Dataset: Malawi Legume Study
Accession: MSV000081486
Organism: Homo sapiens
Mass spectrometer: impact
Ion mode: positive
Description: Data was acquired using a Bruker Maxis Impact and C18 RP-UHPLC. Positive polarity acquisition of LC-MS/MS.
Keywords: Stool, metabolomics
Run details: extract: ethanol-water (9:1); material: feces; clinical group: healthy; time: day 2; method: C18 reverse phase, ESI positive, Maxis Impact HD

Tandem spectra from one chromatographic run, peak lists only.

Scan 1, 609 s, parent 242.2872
Ion m/z & rel. int. \\
85.104 & 0.07 \\
87.990 & 0.03 \\
90.975 & 0.19 \\
106.945 & 0.04 \\
107.966 & 0.04 \\
147.098 & 0.05 \\
151.049 & 0.03 \\
153.016 & 0.04 \\
156.990 & 0.04 \\
158.964 & 0.06 \\
160.080 & 0.08 \\
162.113 & 0.05 \\
173.986 & 0.04 \\
174.065 & 0.03 \\
185.092 & 0.06 \\
195.970 & 0.03 \\
198.101 & 0.04 \\
199.123 & 0.04 \\
203.118 & 0.03 \\
219.038 & 0.03 \\
242.285 & 1.00 \\

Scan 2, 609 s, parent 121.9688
Ion m/z & rel. int. \\
82.063 & 0.15 \\
121.966 & 1.00 \\

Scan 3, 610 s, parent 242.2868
Ion m/z & rel. int. \\
75.035 & 0.09 \\
87.976 & 0.06 \\
90.979 & 0.08 \\
106.955 & 0.06 \\
131.049 & 0.08 \\
161.104 & 0.08 \\
172.975 & 0.08 \\
195.973 & 0.17 \\
200.126 & 0.10 \\
203.132 & 0.06 \\
240.243 & 0.05 \\
242.284 & 1.00 \\

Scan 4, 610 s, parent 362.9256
Ion m/z & rel. int. \\
90.975 & 0.90 \\
107.956 & 0.08 \\
144.044 & 0.13 \\
158.826 & 0.08 \\
158.920 & 0.07 \\
158.963 & 0.43 \\
178.997 & 0.08 \\
215.126 & 0.10 \\
223.094 & 0.07 \\
225.108 & 0.06 \\
226.951 & 1.00 \\
227.949 & 0.08 \\
229.078 & 0.09 \\
237.112 & 0.06 \\
265.103 & 0.06 \\
265.243 & 0.07 \\
269.128 & 0.08 \\
277.108 & 0.08 \\
294.953 & 0.07 \\
295.873 & 0.11 \\
303.130 & 0.07 \\
307.155 & 0.10 \\
316.954 & 0.08 \\
360.350 & 0.08 \\
361.088 & 0.08 \\
361.146 & 0.16 \\
361.175 & 0.13 \\
361.242 & 0.28 \\

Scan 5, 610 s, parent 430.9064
Ion m/z & rel. int. \\
81.073 & 0.04 \\
85.066 & 0.06 \\
90.973 & 0.08 \\
103.012 & 0.04 \\
125.018 & 0.04 \\
133.093 & 0.04 \\
137.891 & 0.06 \\
158.965 & 0.41 \\
160.048 & 0.05 \\
170.969 & 0.04 \\
191.018 & 0.04 \\
205.081 & 0.04 \\
226.915 & 0.08 \\
226.953 & 1.00 \\
228.965 & 0.07 \\
235.963 & 0.05 \\
249.071 & 0.06 \\
285.273 & 0.05 \\
288.149 & 0.04 \\
294.936 & 0.05 \\
295.123 & 0.05 \\
296.893 & 0.05 \\
297.135 & 0.12 \\
315.971 & 0.05 \\
428.222 & 0.06 \\
428.316 & 0.07 \\
429.263 & 0.35 \\
429.286 & 0.31 \\

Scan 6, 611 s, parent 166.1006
Ion m/z & rel. int. \\
83.063 & 0.05 \\
84.046 & 0.06 \\
107.057 & 0.06 \\
123.061 & 0.03 \\
124.087 & 1.00 \\
125.084 & 0.13 \\
148.090 & 0.18 \\
166.099 & 0.87 \\

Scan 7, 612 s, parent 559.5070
Ion m/z & rel. int. \\
90.970 & 0.10 \\
172.999 & 0.08 \\
216.927 & 0.13 \\
226.954 & 0.15 \\
231.052 & 0.07 \\
243.283 & 0.07 \\
254.991 & 0.06 \\
263.237 & 0.10 \\
280.248 & 0.07 \\
282.288 & 0.07 \\
324.978 & 0.07 \\
391.008 & 0.07 \\
415.181 & 0.07 \\
415.233 & 0.07 \\
415.859 & 0.07 \\
499.783 & 0.07 \\
511.368 & 0.07 \\
513.360 & 0.09 \\
515.270 & 0.09 \\
515.319 & 0.13 \\
516.348 & 0.09 \\
524.314 & 0.07 \\
548.421 & 0.09 \\
556.355 & 0.08 \\
556.474 & 0.08 \\
557.323 & 0.07 \\
557.496 & 0.16 \\
559.513 & 1.00 \\

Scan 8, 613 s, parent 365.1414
Ion m/z & rel. int. \\
82.945 & 0.04 \\
90.938 & 0.07 \\
90.976 & 0.37 \\
91.980 & 0.07 \\
105.999 & 0.04 \\
125.022 & 0.04 \\
137.059 & 0.04 \\
158.964 & 0.24 \\
159.969 & 0.10 \\
162.999 & 0.09 \\
183.165 & 0.05 \\
184.887 & 0.06 \\
216.002 & 0.04 \\
226.952 & 0.45 \\
227.954 & 0.04 \\
231.069 & 0.07 \\
235.131 & 0.04 \\
243.108 & 0.05 \\
253.919 & 0.07 \\
261.108 & 0.05 \\
293.128 & 0.05 \\
307.146 & 0.04 \\
327.159 & 0.06 \\
346.096 & 0.04 \\
347.181 & 0.05 \\
349.204 & 0.05 \\
363.197 & 0.11 \\
365.137 & 1.00 \\

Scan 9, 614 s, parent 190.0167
Ion m/z & rel. int. \\
87.975 & 0.33 \\
104.006 & 1.00 \\
105.004 & 0.37 \\
119.074 & 0.05 \\
122.016 & 0.24 \\
131.064 & 0.08 \\
133.986 & 0.06 \\
147.014 & 0.19 \\
148.009 & 0.37 \\
148.090 & 0.09 \\
149.077 & 0.13 \\
150.117 & 0.07 \\
157.065 & 0.08 \\
162.094 & 0.05 \\

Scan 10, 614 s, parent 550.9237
Ion m/z & rel. int. \\
87.045 & 0.46 \\
87.979 & 0.54 \\
133.977 & 0.40 \\
148.991 & 0.51 \\
152.964 & 0.44 \\
158.961 & 0.37 \\
168.039 & 0.44 \\
178.133 & 0.40 \\
197.055 & 0.35 \\
209.089 & 0.46 \\
231.058 & 0.67 \\
240.094 & 0.48 \\
261.150 & 0.43 \\
263.917 & 0.44 \\
265.963 & 0.41 \\
292.866 & 0.46 \\
299.010 & 0.40 \\
343.004 & 0.62 \\
362.918 & 0.37 \\
365.091 & 0.41 \\
388.932 & 0.52 \\
401.297 & 0.51 \\
439.307 & 0.38 \\
483.999 & 0.38 \\
547.264 & 0.59 \\
547.503 & 0.49 \\
549.350 & 1.00 \\
549.393 & 0.70 \\

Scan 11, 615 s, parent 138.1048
Ion m/z & rel. int. \\
79.056 & 0.06 \\
83.062 & 0.06 \\
84.923 & 0.06 \\
96.078 & 0.04 \\
98.093 & 0.05 \\
110.077 & 0.05 \\
138.104 & 1.00 \\

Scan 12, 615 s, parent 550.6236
Ion m/z & rel. int. \\
104.008 & 0.06 \\
140.070 & 0.07 \\
155.091 & 0.08 \\
181.076 & 0.09 \\
188.073 & 0.09 \\
211.036 & 0.06 \\
216.929 & 0.07 \\
216.949 & 0.07 \\
235.969 & 0.10 \\
253.108 & 0.07 \\
276.994 & 0.08 \\
298.353 & 0.07 \\
345.242 & 0.08 \\
354.338 & 0.08 \\
362.358 & 0.07 \\
365.119 & 0.07 \\
421.200 & 0.06 \\
431.246 & 0.07 \\
433.987 & 0.07 \\
483.009 & 0.08 \\
504.948 & 0.07 \\
505.565 & 0.08 \\
511.302 & 0.07 \\
511.382 & 0.06 \\
542.613 & 0.07 \\
547.354 & 0.08 \\
547.479 & 0.06 \\
550.626 & 1.00 \\
